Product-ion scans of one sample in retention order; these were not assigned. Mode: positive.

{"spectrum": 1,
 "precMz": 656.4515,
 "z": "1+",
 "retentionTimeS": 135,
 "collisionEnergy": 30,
 "productMz": [92.104, 219.174, 531.083, 302.891, 59.061, 405.941, 245.095, 71.085, 135.943],
 "height": [100, 53, 45, 38, 34, 33, 30, 30, 28]}

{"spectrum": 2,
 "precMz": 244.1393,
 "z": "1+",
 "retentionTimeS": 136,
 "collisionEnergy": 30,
 "productMz": [119.019, 161.066, 142.035, 179.077, 137.029, 101.009, 160.045, 124.025, 184.081, 92.102, 143.056, 101.951, 203.113, 83.086, 102.917, 169.043, 183.946, 67.063],
 "height": [100, 87, 70, 48, 31, 24, 15, 9, 7, 6, 6, 4, 4, 4, 3, 3, 3, 3]}

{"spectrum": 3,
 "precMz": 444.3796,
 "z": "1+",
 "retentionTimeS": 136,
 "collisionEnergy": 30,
 "productMz": [59.061, 91.950, 295.948, 67.963],
 "height": [100, 6, 5, 5]}

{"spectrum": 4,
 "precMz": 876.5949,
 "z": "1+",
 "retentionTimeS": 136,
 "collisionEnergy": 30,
 "productMz": [184.074, 92.104, 243.054, 764.919, 74.053],
 "height": [100, 38, 19, 17, 14]}

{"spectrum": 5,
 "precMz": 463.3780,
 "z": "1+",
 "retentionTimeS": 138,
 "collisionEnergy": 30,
 "productMz": [59.061, 92.105, 92.099, 177.089, 241.759, 179.065, 97.010],
 "height": [100, 78, 70, 41, 37, 33, 32]}

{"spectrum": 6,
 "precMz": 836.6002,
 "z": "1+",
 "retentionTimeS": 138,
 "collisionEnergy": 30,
 "productMz": [184.073, 146.975, 694.407, 161.922, 519.801, 137.923, 289.797, 155.094, 180.177],
 "height": [100, 17, 17, 14, 14, 13, 13, 11, 11]}

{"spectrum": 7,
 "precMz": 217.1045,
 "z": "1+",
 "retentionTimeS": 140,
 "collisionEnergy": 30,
 "productMz": [217.105, 92.102, 64.480, 74.021, 76.347, 54.161, 56.166],
 "height": [100, 10, 5, 5, 5, 5, 4]}

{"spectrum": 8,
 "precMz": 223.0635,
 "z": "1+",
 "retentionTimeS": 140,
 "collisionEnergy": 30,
 "productMz": [149.023, 187.198, 92.103, 111.938],
 "height": [100, 31, 30, 30]}

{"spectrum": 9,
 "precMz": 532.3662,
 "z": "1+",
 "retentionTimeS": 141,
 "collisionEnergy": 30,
 "productMz": [59.061, 92.106, 92.101, 102.849, 104.098, 106.017, 277.961],
 "height": [100, 5, 5, 3, 3, 3, 3]}

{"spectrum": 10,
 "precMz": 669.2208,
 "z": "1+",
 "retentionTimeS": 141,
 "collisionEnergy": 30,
 "productMz": [59.061, 92.102, 244.072, 238.942],
 "height": [100, 79, 22, 18]}

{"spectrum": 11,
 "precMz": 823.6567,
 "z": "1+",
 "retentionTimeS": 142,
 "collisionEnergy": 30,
 "productMz": [423.320, 92.104, 744.492, 65.985, 184.073, 75.098],
 "height": [100, 67, 36, 32, 32, 28]}

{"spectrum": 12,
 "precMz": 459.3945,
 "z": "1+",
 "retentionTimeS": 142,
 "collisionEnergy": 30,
 "productMz": [59.061, 192.040, 175.029, 401.256, 221.891, 312.314, 165.166, 170.793],
 "height": [100, 11, 11, 6, 6, 6, 6, 6]}

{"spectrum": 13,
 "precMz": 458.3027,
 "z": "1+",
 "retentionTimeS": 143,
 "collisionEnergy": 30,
 "productMz": [192.042, 59.061, 400.249, 174.031, 92.101, 157.005, 151.015, 173.033, 92.107, 175.014, 365.212, 289.940, 272.035, 432.334, 250.153],
 "height": [100, 44, 44, 40, 34, 24, 24, 22, 18, 17, 16, 14, 14, 13, 12]}

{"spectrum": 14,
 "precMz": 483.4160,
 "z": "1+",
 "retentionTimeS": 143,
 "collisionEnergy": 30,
 "productMz": [59.061, 144.068, 450.348, 55.919],
 "height": [100, 9, 7, 6]}

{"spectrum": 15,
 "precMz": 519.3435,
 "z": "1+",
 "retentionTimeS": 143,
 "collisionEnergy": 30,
 "productMz": [59.061, 117.111, 195.863, 56.061],
 "height": [100, 8, 7, 6]}

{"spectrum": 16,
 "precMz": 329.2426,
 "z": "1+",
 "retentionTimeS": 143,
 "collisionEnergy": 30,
 "productMz": [92.105, 98.985, 92.100, 255.765, 137.948, 54.073],
 "height": [100, 79, 58, 48, 43, 35]}

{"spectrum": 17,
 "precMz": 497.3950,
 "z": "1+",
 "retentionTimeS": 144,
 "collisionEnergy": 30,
 "productMz": [59.061, 217.603, 140.845, 121.733, 63.198, 315.653, 178.620, 112.041, 73.436, 62.637],
 "height": [100, 8, 7, 6, 6, 6, 6, 6, 5, 5]}

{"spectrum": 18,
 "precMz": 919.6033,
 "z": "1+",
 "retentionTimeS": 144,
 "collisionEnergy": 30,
 "productMz": [810.789, 743.643, 495.229, 339.161, 358.014, 345.946],
 "height": [100, 89, 85, 85, 83, 82]}

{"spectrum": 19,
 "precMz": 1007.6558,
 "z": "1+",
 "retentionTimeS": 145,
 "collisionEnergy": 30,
 "productMz": [390.044, 99.383, 114.896],
 "height": [100, 83, 82]}

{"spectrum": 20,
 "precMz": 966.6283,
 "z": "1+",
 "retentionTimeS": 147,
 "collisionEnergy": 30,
 "productMz": [219.102, 275.163, 384.786, 164.190, 400.901, 557.738],
 "height": [100, 83, 82, 77, 71, 71]}

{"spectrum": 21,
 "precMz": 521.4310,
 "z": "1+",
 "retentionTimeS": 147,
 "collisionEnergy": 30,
 "productMz": [59.061, 92.105, 217.099, 210.051, 92.100],
 "height": [100, 18, 7, 6, 6]}

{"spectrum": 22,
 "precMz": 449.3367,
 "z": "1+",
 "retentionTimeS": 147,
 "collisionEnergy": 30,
 "productMz": [59.061],
 "height": [100]}

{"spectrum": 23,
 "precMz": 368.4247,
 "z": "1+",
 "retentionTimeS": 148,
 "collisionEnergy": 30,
 "productMz": [368.425, 92.101, 60.081, 104.973],
 "height": [100, 2, 1, 1]}

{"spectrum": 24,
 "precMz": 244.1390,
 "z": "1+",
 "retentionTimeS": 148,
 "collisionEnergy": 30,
 "productMz": [119.019, 161.066, 142.035, 179.076, 137.030, 160.045, 101.008, 92.103, 124.024, 101.950, 73.983, 95.863, 86.068],
 "height": [100, 90, 58, 37, 31, 22, 21, 10, 6, 5, 4, 4, 4]}

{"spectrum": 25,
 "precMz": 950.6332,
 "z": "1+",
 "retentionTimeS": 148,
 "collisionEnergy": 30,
 "productMz": [259.169, 92.102, 350.829, 572.129, 379.894, 185.923],
 "height": [100, 30, 16, 14, 14, 13]}

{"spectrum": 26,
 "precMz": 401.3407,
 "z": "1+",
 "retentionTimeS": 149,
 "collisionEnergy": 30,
 "productMz": [59.061, 383.330, 401.339, 92.101, 135.081, 92.106, 333.333, 104.058],
 "height": [100, 92, 84, 81, 64, 61, 45, 38]}

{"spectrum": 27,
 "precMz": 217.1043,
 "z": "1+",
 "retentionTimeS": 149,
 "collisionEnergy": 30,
 "productMz": [217.105, 92.104, 114.091, 74.923, 133.988],
 "height": [100, 14, 6, 4, 4]}

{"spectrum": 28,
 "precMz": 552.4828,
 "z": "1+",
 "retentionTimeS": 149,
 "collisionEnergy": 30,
 "productMz": [92.101, 89.060, 105.252, 104.662, 130.937, 180.759, 93.488, 59.117, 56.742],
 "height": [100, 58, 46, 40, 40, 39, 38, 38, 33]}

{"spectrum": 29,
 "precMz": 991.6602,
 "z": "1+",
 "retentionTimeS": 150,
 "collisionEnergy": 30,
 "productMz": [812.381, 465.978, 735.934, 164.195, 798.659, 72.074],
 "height": [100, 93, 92, 87, 87, 68]}

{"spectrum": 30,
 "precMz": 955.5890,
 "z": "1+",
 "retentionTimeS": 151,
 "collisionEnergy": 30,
 "productMz": [955.579, 852.225, 312.784, 375.886],
 "height": [100, 36, 34, 33]}

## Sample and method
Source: Homo sapiens
Instrument: Thermo Q Exactive Orbitrap
Method: lipidomics, positive mode
Material: cultured CD34+-derived reticulocytes
Extract: MeOH:MeCN:H2O (5:3:2)
Dataset: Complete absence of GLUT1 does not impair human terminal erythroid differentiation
